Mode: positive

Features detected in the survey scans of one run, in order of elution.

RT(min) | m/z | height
16.68 | 443.321 | 3.0e1
16.68 | 338.341 | 2.0e1
16.68 | 605.885 | 1.5e1
16.68 | 429.236 | 5.9e1
16.68 | 642.595 | 4.9e1
16.68 | 436.349 | 4.2e1
16.68 | 704.699 | 3.6e1
16.68 | 766.727 | 1.8e1
16.69 | 548.517 | 5.6e1
16.69 | 692.697 | 5.2e1
16.69 | 593.571 | 5.0e1
16.69 | 614.551 | 4.8e1
16.69 | 674.648 | 4.7e1
16.69 | 401.939 | 2.3e1
16.70 | 579.557 | 5.2e1
16.70 | 675.648 | 3.3e1
16.70 | 487.365 | 2.5e1
16.70 | 744.739 | 2.3e1
16.70 | 504.444 | 1.9e1
16.70 | 721.748 | 1.5e1
16.71 | 588.534 | 6.5e1
16.71 | 520.478 | 4.6e1
16.71 | 617.555 | 4.0e1
16.71 | 663.645 | 3.9e1
16.71 | 712.659 | 1.9e1
16.72 | 624.624 | 6.4e1
16.72 | 611.178 | 5.4e1
16.72 | 612.183 | 3.5e1
16.72 | 643.581 | 2.7e1
16.72 | 605.893 | 2.1e1
16.72 | 746.747 | 1.9e1
16.72 | 513.504 | 1.7e1
16.73 | 631.586 | 4.1e1
16.73 | 647.626 | 4.1e1
16.73 | 573.504 | 3.4e1
16.73 | 694.703 | 3.0e1
16.73 | 651.647 | 3.0e1
16.73 | 903.723 | 2.0e1
16.73 | 497.485 | 1.7e1
16.73 | 870.772 | 1.5e1
16.73 | 429.305 | 1.4e1
16.74 | 664.668 | 6.7e1
16.74 | 522.502 | 5.3e1
16.74 | 718.719 | 3.7e1
16.74 | 143.065 | 2.0e1
16.74 | 686.645 | 5.1e1
16.74 | 633.595 | 4.6e1
16.74 | 539.530 | 3.9e1
16.74 | 544.468 | 2.3e1
16.74 | 492.455 | 2.2e1
16.74 | 514.533 | 1.9e1
16.74 | 385.290 | 1.6e1
16.75 | 565.538 | 6.2e1
16.75 | 362.920 | 5.6e1
16.75 | 645.599 | 4.9e1
16.75 | 635.622 | 4.7e1
16.75 | 619.593 | 4.5e1
16.75 | 496.476 | 4.3e1
16.76 | 536.515 | 6.1e1
16.76 | 406.331 | 5.6e1
16.76 | 575.522 | 3.9e1
16.76 | 537.509 | 3.8e1
16.76 | 556.566 | 3.7e1
16.76 | 675.638 | 3.2e1
16.76 | 575.396 | 1.9e1
16.76 | 906.805 | 1.8e1
16.77 | 644.598 | 6.0e1
16.77 | 508.484 | 4.6e1
16.77 | 495.464 | 1.6e1
16.77 | 105.953 | 1.4e1
16.78 | 595.581 | 6.3e1
16.78 | 652.665 | 5.9e1
16.78 | 581.580 | 5.8e1
16.78 | 649.635 | 4.7e1
16.78 | 535.498 | 3.7e1
16.78 | 555.563 | 3.0e1
16.78 | 685.426 | 2.6e1
16.78 | 707.721 | 1.4e1
16.78 | 938.750 | 1.3e1
16.79 | 579.555 | 5.7e1
16.79 | 512.510 | 4.6e1
16.79 | 690.678 | 4.5e1
16.79 | 669.607 | 2.5e1
16.79 | 543.442 | 2.3e1
16.79 | 687.656 | 2.2e1
16.79 | 705.702 | 1.9e1
16.79 | 711.653 | 1.6e1
16.79 | 481.442 | 1.4e1
16.79 | 560.512 | 5.5e1
16.79 | 619.575 | 4.9e1
16.79 | 676.652 | 4.7e1
16.79 | 684.627 | 3.1e1
16.79 | 639.649 | 3.0e1
16.79 | 697.621 | 2.0e1
16.79 | 683.609 | 2.0e1
16.79 | 729.679 | 1.9e1
16.80 | 574.527 | 6.0e1
16.80 | 549.506 | 3.9e1
16.80 | 547.489 | 3.5e1
16.81 | 624.639 | 6.8e1
16.81 | 662.638 | 6.8e1
16.81 | 567.556 | 5.2e1
16.81 | 600.539 | 4.5e1
16.81 | 637.635 | 4.1e1
16.81 | 544.490 | 3.2e1
16.81 | 719.715 | 2.3e1
16.81 | 107.964 | 1.2e1
16.82 | 700.649 | 4.2e1
16.82 | 527.521 | 2.5e1
16.82 | 717.696 | 1.9e1
16.82 | 359.234 | 1.4e1
16.83 | 628.570 | 5.5e1
16.83 | 633.605 | 4.6e1
16.83 | 651.654 | 4.3e1
16.83 | 571.494 | 2.7e1
16.83 | 726.683 | 2.5e1
16.83 | 557.473 | 2.2e1
16.83 | 699.662 | 1.6e1
16.84 | 630.595 | 6.4e1
16.84 | 540.540 | 6.4e1
16.84 | 621.594 | 6.1e1
16.84 | 690.668 | 5.0e1
16.84 | 692.687 | 4.2e1
16.84 | 484.473 | 2.8e1
16.84 | 485.365 | 1.8e1
16.85 | 522.492 | 6.3e1
16.85 | 678.677 | 5.2e1
16.85 | 589.545 | 4.9e1
16.85 | 563.519 | 4.5e1
16.85 | 617.561 | 4.4e1
16.85 | 572.515 | 3.8e1
16.85 | 629.556 | 3.8e1
16.85 | 555.551 | 3.5e1
16.85 | 243.936 | 1.6e1
16.85 | 553.550 | 4.2e1
16.85 | 659.608 | 3.6e1
16.85 | 355.271 | 2.5e1
16.85 | 611.495 | 1.9e1
16.86 | 676.663 | 6.6e1
16.86 | 593.575 | 6.4e1
16.86 | 642.586 | 5.0e1
16.86 | 542.549 | 3.4e1
16.86 | 700.664 | 2.9e1
16.86 | 712.649 | 2.7e1
16.86 | 341.260 | 2.7e1
16.86 | 471.327 | 1.6e1
16.86 | 543.573 | 1.5e1
16.86 | 787.795 | 1.1e1
16.87 | 623.608 | 5.4e1
16.87 | 686.646 | 4.5e1
16.87 | 704.693 | 3.6e1
16.87 | 702.842 | 3.4e1
16.87 | 506.467 | 3.0e1
16.87 | 556.576 | 2.5e1
16.87 | 124.086 | 1.2e1
16.88 | 609.600 | 6.5e1
16.88 | 674.645 | 4.9e1
16.88 | 537.513 | 3.8e1
16.88 | 541.538 | 3.2e1
16.88 | 585.481 | 3.0e1
16.88 | 493.446 | 2.0e1
16.88 | 447.904 | 1.4e1
16.88 | 136.020 | 1.3e1
16.88 | 502.426 | 1.1e1
16.89 | 526.529 | 6.3e1
16.89 | 631.577 | 4.5e1
16.89 | 520.475 | 3.8e1
16.89 | 597.592 | 3.5e1
16.89 | 718.711 | 3.3e1
16.89 | 575.408 | 2.7e1
16.89 | 558.488 | 2.5e1
16.89 | 802.753 | 1.9e1
16.89 | 464.428 | 1.0e1
16.90 | 644.605 | 6.4e1
16.90 | 157.080 | 6.2e1
16.90 | 579.561 | 5.9e1
16.90 | 656.608 | 4.3e1
16.90 | 484.480 | 2.6e1
16.90 | 143.065 | 2.4e1
16.90 | 741.854 | 1.5e1
16.90 | 538.163 | 5.2e1
16.90 | 615.546 | 4.5e1
16.90 | 601.542 | 4.0e1
16.90 | 612.539 | 3.5e1
16.90 | 498.500 | 3.4e1
16.90 | 533.474 | 2.6e1
16.90 | 550.171 | 2.6e1
16.90 | 143.070 | 2.6e1
16.90 | 903.750 | 2.2e1
16.90 | 733.727 | 1.8e1
16.91 | 541.110 | 6.7e1
16.91 | 537.156 | 6.3e1
16.91 | 362.926 | 6.0e1
16.91 | 673.631 | 3.5e1
16.91 | 550.183 | 3.3e1
16.91 | 696.651 | 2.9e1
16.91 | 783.552 | 1.4e1
16.91 | 517.453 | 1.4e1
16.91 | 737.664 | 1.0e1
16.92 | 510.488 | 6.0e1
